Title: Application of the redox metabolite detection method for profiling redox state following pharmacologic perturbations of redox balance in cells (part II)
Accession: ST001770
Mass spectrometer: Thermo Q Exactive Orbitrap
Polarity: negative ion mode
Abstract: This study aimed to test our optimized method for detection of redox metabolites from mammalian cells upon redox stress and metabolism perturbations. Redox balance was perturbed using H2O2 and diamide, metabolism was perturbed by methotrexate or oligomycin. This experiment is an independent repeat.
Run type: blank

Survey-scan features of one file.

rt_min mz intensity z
0.33 238.084 1.6e4 -
0.33 241.109 1.5e4 -
0.35 189.078 2.9e4 -
0.35 144.976 2.9e4 -
0.35 156.921 2.7e4 -
0.35 398.022 2.7e4 -
0.35 286.095 2.6e4 -
0.35 145.087 2.3e4 -
0.35 105.989 2.0e4 -
0.35 238.913 2.0e4 -
0.35 251.165 2.0e4 -
0.35 232.084 2.0e4 -
0.35 236.079 1.9e4 -
0.35 314.886 1.9e4 -
0.35 492.871 1.8e4 -
0.35 243.124 1.8e4 -
0.35 227.165 1.7e4 -
0.35 262.153 1.5e4 -
0.38 120.972 3.6e4 -
0.38 227.093 3.1e4 -
0.38 250.948 2.7e4 -
0.38 315.254 2.5e4 -
0.38 235.182 2.4e4 -
0.38 212.003 2.3e4 -
0.38 244.084 2.1e4 -
0.38 143.035 2.0e4 -
0.38 224.916 1.9e4 -
0.38 257.104 1.9e4 -
0.38 297.111 1.8e4 -
0.38 288.110 1.7e4 -
0.38 306.985 1.7e4 -
0.38 490.875 1.6e4 -
0.38 246.089 1.5e4 -
0.38 259.120 1.5e4 -
0.38 253.084 1.4e4 -
0.40 310.878 1.9e4 -
0.40 254.104 1.6e4 -
0.40 116.025 3.5e4 -
0.40 97.041 3.0e4 -
0.40 250.153 2.9e4 -
0.40 201.113 2.8e4 -
0.40 191.058 2.5e4 -
0.40 262.145 2.4e4 -
0.40 116.072 2.3e4 -
0.40 260.079 2.3e4 -
0.40 111.045 2.0e4 -
0.40 275.115 1.9e4 -
0.40 226.109 1.9e4 -
0.40 423.222 1.8e4 -
0.40 225.161 1.8e4 -
0.40 236.068 1.6e4 -
0.40 267.160 1.6e4 -
0.43 173.046 3.1e4 -
0.43 273.099 2.3e4 -
0.43 223.109 1.9e4 -
0.43 249.099 1.9e4 -
0.43 250.083 1.7e4 -
0.43 328.155 1.7e4 -
0.43 226.074 1.7e4 -
0.43 462.995 1.5e4 -
0.45 240.143 3.1e4 -
0.45 130.041 3.0e4 -
0.45 224.878 2.7e4 -
0.45 298.047 2.3e4 -
0.45 239.068 2.2e4 -
0.45 386.183 1.9e4 -
0.45 261.099 1.9e4 -
0.45 237.089 1.8e4 -
0.45 296.875 1.8e4 -
0.45 255.089 1.6e4 -
0.45 398.863 1.6e4 -
0.45 346.870 1.6e4 -
0.45 295.207 1.5e4 -
0.48 180.078 2.9e4 -
0.48 140.966 2.8e4 -
0.48 234.150 2.7e4 -
0.48 194.082 2.7e4 -
0.48 310.878 2.2e4 -
0.48 221.082 2.2e4 -
0.48 265.164 2.1e4 -
0.48 436.860 2.0e4 -
0.48 313.239 1.9e4 -
0.48 271.228 1.8e4 -
0.48 374.045 1.8e4 -
0.48 293.195 1.6e4 -
0.48 291.160 1.6e4 -
0.48 271.120 1.6e4 -
0.48 230.068 1.5e4 -
0.50 243.160 1.5e4 -
0.50 153.092 2.8e4 -
0.50 250.948 2.5e4 -
0.50 224.166 2.1e4 -
0.50 314.886 2.0e4 -
0.50 312.914 2.0e4 -
0.50 309.102 1.9e4 -
0.50 244.084 1.7e4 -
0.50 229.145 1.5e4 -
0.52 227.129 2.2e4 -
0.53 121.052 2.8e4 -
0.53 464.992 2.3e4 -
0.53 316.141 2.2e4 -
0.53 401.291 2.2e4 -
0.53 156.030 2.0e4 -
0.53 226.182 1.9e4 -
0.53 257.104 1.9e4 -
0.53 123.009 1.9e4 -
0.53 227.093 1.8e4 -
0.53 351.162 1.7e4 -
0.53 395.151 1.6e4 -
0.53 241.181 1.5e4 -
0.53 244.120 1.5e4 -
0.53 255.124 1.5e4 -
0.53 321.108 1.5e4 -
0.55 108.046 3.0e4 -
0.55 74.025 2.9e4 -
0.55 161.009 2.6e4 -
0.55 174.067 2.5e4 -
0.55 262.145 2.4e4 -
0.55 166.041 2.3e4 -
0.55 311.223 2.1e4 -
0.55 192.078 2.0e4 -
0.55 353.201 2.0e4 -
0.55 490.875 1.9e4 -
0.55 353.216 1.9e4 -
0.55 445.318 1.8e4 -
0.55 275.013 1.8e4 -
0.55 266.151 1.7e4 -
0.55 299.044 1.5e4 -
0.55 284.079 1.5e4 -
0.58 173.118 2.4e4 -
0.58 327.191 1.9e4 -
0.58 313.079 1.6e4 -
0.58 235.084 1.5e4 -
0.60 140.966 3.2e4 -
0.60 246.930 3.1e4 -
0.60 234.158 3.1e4 -
0.60 184.968 2.9e4 -
0.60 111.045 2.5e4 -
0.60 166.023 2.5e4 -
0.60 239.067 2.2e4 -
0.60 249.099 2.1e4 -
0.60 262.907 1.8e4 -
0.60 328.879 1.8e4 -
0.60 254.919 1.6e4 -
0.62 417.976 2.0e4 -
0.63 150.002 3.6e4 -
0.63 224.916 2.9e4 -
0.63 381.204 2.4e4 -
0.63 409.167 2.4e4 -
0.63 271.228 2.0e4 -
0.63 127.051 2.0e4 -
0.63 295.207 1.9e4 -
0.63 355.188 1.8e4 -
0.63 235.182 1.8e4 -
0.63 252.091 1.6e4 -
0.63 280.903 1.6e4 -
0.65 298.914 3.1e4 -
0.65 144.976 3.2e4 -
0.65 194.082 3.1e4 -
0.65 86.025 3.1e4 -
0.65 206.163 3.1e4 -
0.65 116.072 2.6e4 -
0.65 360.889 2.5e4 -
0.65 202.062 2.5e4 -
0.65 145.087 2.2e4 -
0.65 223.109 2.2e4 -
0.65 240.905 2.0e4 -
0.65 249.171 2.0e4 -
0.65 293.196 2.0e4 -
0.65 177.067 1.8e4 -
0.65 365.177 1.5e4 -
0.67 247.171 1.8e4 -
0.68 250.037 3.2e4 -
0.68 146.926 2.6e4 -
0.68 152.046 2.6e4 -
0.68 332.891 2.4e4 -
0.68 260.929 2.2e4 -
0.68 311.223 1.9e4 -
0.68 232.084 1.6e4 -
0.68 241.181 1.6e4 -
0.70 116.035 3.3e4 -
0.70 211.134 3.1e4 -
0.70 309.174 2.7e4 -
0.70 188.093 2.4e4 -
0.70 219.089 2.4e4 -
0.70 111.056 2.4e4 -
0.70 170.102 2.3e4 -
0.70 116.025 2.1e4 -
0.70 269.104 2.0e4 -
0.70 251.165 2.0e4 -
0.70 254.105 1.9e4 -
0.70 367.359 1.8e4 -
0.70 299.100 1.7e4 -
0.70 346.869 1.6e4 -
0.70 100.004 1.6e4 -
0.70 234.089 1.5e4 -
0.72 235.084 1.6e4 -
0.73 192.078 3.5e4 -
0.73 373.982 2.8e4 -
0.73 173.082 2.8e4 -
0.73 233.068 2.2e4 -
0.73 239.129 2.1e4 -
0.73 298.247 2.1e4 -
0.73 121.052 2.1e4 -
0.73 259.083 1.9e4 -
0.73 328.156 1.7e4 -
0.73 286.095 1.6e4 -
0.73 323.169 1.5e4 -
0.75 155.072 3.2e4 -
0.75 206.057 3.1e4 -
0.75 140.072 3.1e4 -
0.75 398.022 2.9e4 -
0.75 120.020 2.9e4 -
0.75 152.072 2.9e4 -
0.75 194.082 2.7e4 -
0.75 245.039 2.5e4 -
0.75 246.099 2.1e4 -
0.75 269.916 2.0e4 -
0.75 287.115 1.8e4 -
0.75 223.077 1.8e4 -
0.75 285.111 1.7e4 -
0.75 262.153 1.6e4 -
0.75 347.033 1.6e4 -
0.75 313.175 1.6e4 -
0.75 255.124 1.5e4 -
0.75 293.195 1.4e4 -
0.78 127.040 3.6e4 -
0.78 193.062 3.1e4 -
0.78 224.058 2.9e4 -
0.78 188.047 2.9e4 -
0.78 188.083 2.8e4 -
0.78 224.878 2.7e4 -
0.78 141.031 2.6e4 -
0.78 241.909 2.5e4 -
0.78 226.181 2.5e4 -
0.78 243.160 2.4e4 -
0.78 129.039 2.1e4 -
0.78 242.068 2.0e4 -
0.78 240.144 2.0e4 -
0.78 267.161 2.0e4 -
0.78 397.199 1.9e4 -
0.78 461.333 1.9e4 -
0.78 85.004 1.8e4 -
0.78 281.902 1.6e4 -
0.78 231.053 1.6e4 -
0.78 458.001 1.6e4 -
0.78 225.150 1.5e4 -
0.78 423.235 1.5e4 -
0.80 232.084 1.5e4 -
0.80 103.040 3.6e4 -
0.80 131.071 3.1e4 -
0.80 110.000 2.8e4 -
0.80 309.102 2.7e4 -
0.80 212.002 2.7e4 -
0.80 227.058 2.3e4 -
0.80 283.095 2.2e4 -
0.80 137.072 2.1e4 -
0.80 406.903 2.0e4 -
0.80 227.165 1.9e4 -
0.80 300.111 1.9e4 -
0.80 306.876 1.8e4 -
0.80 309.146 1.6e4 -
0.80 226.073 1.6e4 -
0.80 277.217 1.5e4 -
0.80 310.131 1.4e4 -
0.83 165.031 3.3e4 -
0.83 90.010 3.2e4 -
0.83 146.025 3.2e4 -
0.83 215.057 2.9e4 -
0.83 228.089 2.9e4 -
0.83 270.252 2.5e4 -
0.83 260.929 2.3e4 -
0.83 239.129 2.2e4 -
0.83 335.017 2.1e4 -
0.83 275.115 2.0e4 -
0.83 273.917 1.8e4 -
0.83 295.138 1.6e4 -
0.83 454.318 1.5e4 -
0.84 273.099 1.7e4 -
0.85 268.121 2.5e4 -
0.85 230.068 2.5e4 -
0.85 298.047 2.3e4 -
0.85 233.104 2.3e4 -
0.85 409.167 1.9e4 -
0.85 229.109 1.7e4 -
0.85 288.110 1.7e4 -
0.85 259.106 1.6e4 -
0.85 260.079 1.6e4 -
0.85 230.105 1.6e4 -
0.85 299.044 1.5e4 -
0.85 309.280 1.5e4 -
0.85 253.084 1.5e4 -
0.87 298.914 2.3e4 -
0.88 158.073 3.1e4 -
0.88 172.106 3.0e4 -
0.88 320.896 2.9e4 -
0.88 213.078 2.8e4 -
0.88 198.990 2.5e4 -
0.88 235.084 2.3e4 -
0.88 246.930 2.2e4 -
0.88 257.105 1.9e4 -
0.88 458.001 1.8e4 -
0.88 232.073 1.7e4 -
0.88 259.120 1.6e4 -
0.88 312.147 1.4e4 -
0.89 271.228 2.0e4 -
0.90 99.045 3.6e4 -
0.90 86.025 2.7e4 -
0.90 247.084 2.7e4 -
0.90 116.080 2.6e4 -
0.90 207.012 2.5e4 -
0.90 111.045 2.5e4 -
0.90 245.068 2.4e4 -
0.90 394.980 2.1e4 -
0.90 245.039 2.1e4 -
0.90 246.100 2.0e4 -
0.90 293.116 1.9e4 -
0.90 244.084 1.9e4 -
0.90 272.079 1.8e4 -
0.90 282.100 1.6e4 -
0.90 281.116 1.6e4 -
0.90 241.073 1.6e4 -
0.90 252.090 1.5e4 -
0.92 234.089 1.9e4 -
0.92 234.158 3.1e4 -
0.92 172.052 3.1e4 -
0.92 215.057 3.1e4 -
0.92 296.875 3.0e4 -
0.92 241.109 2.8e4 -
0.92 251.032 2.6e4 -
0.92 423.222 2.5e4 -
0.92 193.062 2.3e4 -
0.92 314.886 1.8e4 -
0.92 255.100 1.8e4 -
0.92 351.161 1.8e4 -
0.92 255.125 1.7e4 -
0.92 256.120 1.7e4 -
0.92 266.151 1.6e4 -
0.92 273.917 1.6e4 -
0.92 285.111 1.5e4 -
0.92 275.079 1.5e4 -
0.92 262.153 1.4e4 -
0.92 300.111 1.4e4 -
0.95 90.010 3.7e4 -
0.95 205.073 3.7e4 -
0.95 173.083 3.4e4 -
0.95 313.239 2.7e4 -
0.95 236.174 2.4e4 -
0.95 241.910 2.2e4 -
0.95 249.171 2.1e4 -
0.95 232.073 2.0e4 -
0.95 250.153 2.0e4 -
0.95 256.084 1.8e4 -
0.97 228.053 3.5e4 -
0.97 116.026 3.2e4 -
0.97 116.072 3.1e4 -
0.97 242.104 3.0e4 -
0.97 242.221 2.9e4 -
0.97 100.040 2.8e4 -
0.97 124.052 2.7e4 -
0.97 269.212 2.6e4 -
0.97 225.150 2.5e4 -
0.97 240.144 2.2e4 -
0.97 284.115 2.2e4 -
0.97 316.141 2.2e4 -
0.97 260.115 2.2e4 -
0.97 250.948 2.2e4 -
0.97 241.073 2.0e4 -
0.97 239.093 1.9e4 -
0.97 323.886 1.9e4 -
0.97 309.111 1.8e4 -
0.97 309.280 1.8e4 -
0.97 290.126 1.7e4 -
0.97 431.031 1.7e4 -
0.97 248.104 1.7e4 -
0.97 231.125 1.6e4 -
1.00 113.036 3.7e4 -
1.00 180.078 3.6e4 -
1.00 138.938 3.6e4 -
1.00 142.051 3.5e4 -
1.00 150.031 3.4e4 -
1.00 226.109 3.3e4 -
1.00 103.004 3.1e4 -
1.00 183.078 3.0e4 -
1.00 254.105 3.0e4 -
1.00 227.094 2.8e4 -
1.00 229.109 2.5e4 -
1.00 321.891 2.4e4 -
1.00 222.089 2.4e4 -
1.00 200.912 2.4e4 -
1.00 270.100 2.3e4 -
1.00 233.104 2.3e4 -
1.00 233.068 2.3e4 -
1.00 224.058 2.2e4 -
1.00 312.146 2.0e4 -
1.00 247.882 2.0e4 -
1.00 298.880 1.9e4 -
1.00 238.074 1.9e4 -
1.00 257.240 1.9e4 -
1.00 251.165 1.9e4 -
